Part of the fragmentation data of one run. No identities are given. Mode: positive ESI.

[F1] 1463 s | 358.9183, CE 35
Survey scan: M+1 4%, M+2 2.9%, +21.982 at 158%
128.9536:100%
234.9177:2%
332.9006:1%
340.8819:6%

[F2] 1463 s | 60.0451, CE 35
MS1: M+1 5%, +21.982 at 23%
60.0451:100%

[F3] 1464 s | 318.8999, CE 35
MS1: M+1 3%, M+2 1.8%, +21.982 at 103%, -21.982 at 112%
128.9536:100%
234.9177:5%
274.9100:27%

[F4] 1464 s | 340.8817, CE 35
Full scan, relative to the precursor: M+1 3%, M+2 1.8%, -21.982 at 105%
128.9536:100%
234.9177:9%
252.9283:1%
340.8820:13%

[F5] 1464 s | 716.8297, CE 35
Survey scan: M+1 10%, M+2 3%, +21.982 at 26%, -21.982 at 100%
62.9825:3%
128.9536:100%
234.9180:1%
340.8820:6%
358.8922:2%
446.8463:24%
464.8578:2%
486.8388:57%
499.8287:7%
504.8497:3%

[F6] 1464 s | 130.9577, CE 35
62.0353:1%
62.9825:16%
87.9139:1%
130.9579:100%

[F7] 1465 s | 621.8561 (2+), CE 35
128.9536:100%
214.3211:1%
214.3315:8%
413.8602:84%
414.3618:5%
552.8100:3%
658.7750:26%
698.7679:30%
699.7700:1%
764.7398:1%

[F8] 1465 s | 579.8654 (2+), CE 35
80.0685:2%
80.2719:1%
81.6595:1%
98.9656:2%
123.2393:1%
128.9536:100%
149.6640:1%
150.3556:2%
168.7081:2%
177.6691:2%
183.6823:2%
187.2219:2%
218.9256:1%
219.4615:5%
256.6569:2%
290.4907:2%
393.8639:34%
453.6642:2%
504.0796:2%
552.8100:4%
634.5758:2%
658.7745:39%
659.7759:2%
788.6446:2%
916.8040:2%
957.4692:2%

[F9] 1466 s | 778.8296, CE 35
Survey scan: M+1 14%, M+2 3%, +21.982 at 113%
128.9537:75%
234.9181:2%
340.8821:11%
358.8922:3%
446.8465:35%
464.8559:3%
486.8389:100%
504.8501:6%

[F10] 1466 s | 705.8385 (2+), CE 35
128.9536:73%
217.6240:2%
446.8463:12%
447.3484:1%
466.8426:100%
467.3445:6%
658.7747:6%
764.7391:27%
765.7424:1%
800.7629:2%
804.7285:2%
822.7424:15%
870.7029:5%
888.7164:3%
910.6939:2%

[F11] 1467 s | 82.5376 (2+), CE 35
50.5167:1%
62.0245:4%
71.0298:100%
71.5299:7%
80.0350:25%
80.5354:1%
82.5377:4%
100.0248:6%
118.0352:3%

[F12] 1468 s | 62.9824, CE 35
52.8154:1%
53.7670:1%
55.7475:1%
55.7578:1%
57.9537:2%
62.9825:100%

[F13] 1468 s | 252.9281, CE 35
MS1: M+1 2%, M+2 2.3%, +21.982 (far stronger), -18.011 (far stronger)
128.9536:100%
226.9364:10%
234.9178:4%

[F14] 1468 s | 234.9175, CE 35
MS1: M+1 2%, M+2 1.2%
62.9825:1%
128.9536:100%
234.9176:1%

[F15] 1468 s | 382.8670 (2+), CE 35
62.9825:2%
128.9536:100%
129.9570:1%
130.9579:14%
234.9178:2%
236.9220:2%
340.8820:1%
342.8864:10%
360.8969:3%
400.8894:2%
552.8105:1%
592.8032:3%
636.7803:4%

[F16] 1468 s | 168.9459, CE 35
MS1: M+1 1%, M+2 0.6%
62.9825:2%
128.9536:100%

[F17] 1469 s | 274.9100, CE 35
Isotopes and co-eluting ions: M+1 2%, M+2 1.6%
128.9536:100%
234.9177:6%
274.9101:7%

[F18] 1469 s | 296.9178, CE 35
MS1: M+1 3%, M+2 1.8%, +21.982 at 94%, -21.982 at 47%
128.9536:100%
148.9494:2%
179.8094:2%
214.1132:25%
214.1254:5%
234.9178:29%
252.9284:4%
266.1895:2%
270.1355:2%

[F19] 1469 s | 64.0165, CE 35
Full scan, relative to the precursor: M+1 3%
55.0339:100%
61.6412:100%

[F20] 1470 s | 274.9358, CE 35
128.9536:100%
234.9177:6%

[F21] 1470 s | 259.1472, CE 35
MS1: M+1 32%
64.9233:6%
128.9536:100%
192.1515:6%
219.9276:7%
251.0372:6%

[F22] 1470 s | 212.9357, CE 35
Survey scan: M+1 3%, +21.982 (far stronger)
58.4001:2%
59.0999:2%
76.9114:2%
77.1854:2%
80.6858:2%
88.7860:2%
128.9536:100%
132.5477:2%
132.6554:2%
147.2869:2%
168.9460:2%

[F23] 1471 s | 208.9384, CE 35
62.9825:1%
128.9536:100%

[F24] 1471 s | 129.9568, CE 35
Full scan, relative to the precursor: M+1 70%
62.9310:1%
62.9825:16%
129.9570:100%

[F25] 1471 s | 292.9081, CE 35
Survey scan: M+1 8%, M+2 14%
128.9536:100%
226.9364:8%
252.9156:2%
266.9289:1%
292.9080:23%

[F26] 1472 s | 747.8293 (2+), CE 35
128.9536:100%
499.8285:77%
500.3303:4%
658.7761:4%
764.7391:9%
870.7034:46%
871.7072:2%
888.7141:20%
954.6749:2%

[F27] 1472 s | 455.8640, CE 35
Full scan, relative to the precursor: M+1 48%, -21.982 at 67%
62.9825:3%
128.9536:100%
214.0561:2%

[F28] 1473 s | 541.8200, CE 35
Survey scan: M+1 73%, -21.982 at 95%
62.9825:4%
128.9537:100%

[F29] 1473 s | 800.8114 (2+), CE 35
128.9536:65%
446.8463:2%
552.8102:100%
553.3117:2%
561.8095:2%
764.7395:2%
870.7026:2%
954.6740:1%
976.6672:17%
977.6685:1%
994.6760:1%

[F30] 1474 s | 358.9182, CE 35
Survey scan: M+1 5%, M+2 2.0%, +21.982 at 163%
128.9536:100%
234.9175:2%
332.9004:1%
340.8818:8%

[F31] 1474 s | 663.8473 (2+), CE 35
128.9536:82%
215.4426:2%
215.4555:1%
446.8461:100%
447.3475:5%
552.8099:1%
658.7748:4%
764.7392:30%
765.7406:2%
800.7584:2%

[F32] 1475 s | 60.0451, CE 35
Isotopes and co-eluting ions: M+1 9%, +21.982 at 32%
60.0451:100%

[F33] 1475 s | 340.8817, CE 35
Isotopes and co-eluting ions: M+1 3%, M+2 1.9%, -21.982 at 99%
128.9536:100%
234.9177:9%
252.9283:1%
340.8819:13%

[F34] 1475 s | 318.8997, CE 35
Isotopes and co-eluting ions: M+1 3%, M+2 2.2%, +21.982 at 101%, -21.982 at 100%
128.9536:100%
234.9177:6%
274.9099:24%

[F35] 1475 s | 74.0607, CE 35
51.9662:1%
56.0502:72%
57.0343:17%
57.0706:15%
57.9824:1%
67.9051:1%
71.0298:11%
72.0285:3%
74.0607:100%

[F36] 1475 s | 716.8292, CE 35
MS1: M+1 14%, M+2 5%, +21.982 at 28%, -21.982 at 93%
62.9825:3%
128.9536:100%
214.7746:1%
340.8818:6%
358.8928:1%
446.8462:22%
464.8581:2%
486.8388:54%
499.8286:7%
504.8494:2%

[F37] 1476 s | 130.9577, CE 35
53.9707:1%
62.9825:16%
67.8807:1%
130.9578:100%

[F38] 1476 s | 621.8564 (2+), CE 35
128.9536:100%
413.8602:85%
414.3627:2%
552.8093:4%
658.7749:27%
659.7764:1%
698.7676:31%
764.7354:2%

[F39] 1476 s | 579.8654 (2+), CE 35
108.0582:2%
117.1653:1%
128.9536:100%
137.1379:2%
137.5120:1%
205.0020:1%
210.4668:2%
212.8284:1%
213.8806:22%
227.2971:1%
355.6854:2%
381.2093:2%
393.8641:32%
394.3669:2%
441.6983:2%
488.8832:1%
569.4657:2%
596.1879:2%
658.7758:39%
729.9680:2%
1135.5693:2%

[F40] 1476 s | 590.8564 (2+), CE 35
128.9536:100%
413.8601:61%
414.3622:3%
538.8474:2%
552.8111:3%
564.8281:2%
658.7751:23%
698.7674:28%
699.7656:1%
764.7397:1%

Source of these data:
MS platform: Q Exactive
Preparation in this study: Particulate cells on PVDF filters extracted by mechanical and chemical disruption; ZIC-pHILIC column, polarity switching, Q Exactive HF-X Orbitrap, DDA, 60,000 resolution, m/z 60-900.
Method: HILIC positive mode DDA
Run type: pooled QC
Sample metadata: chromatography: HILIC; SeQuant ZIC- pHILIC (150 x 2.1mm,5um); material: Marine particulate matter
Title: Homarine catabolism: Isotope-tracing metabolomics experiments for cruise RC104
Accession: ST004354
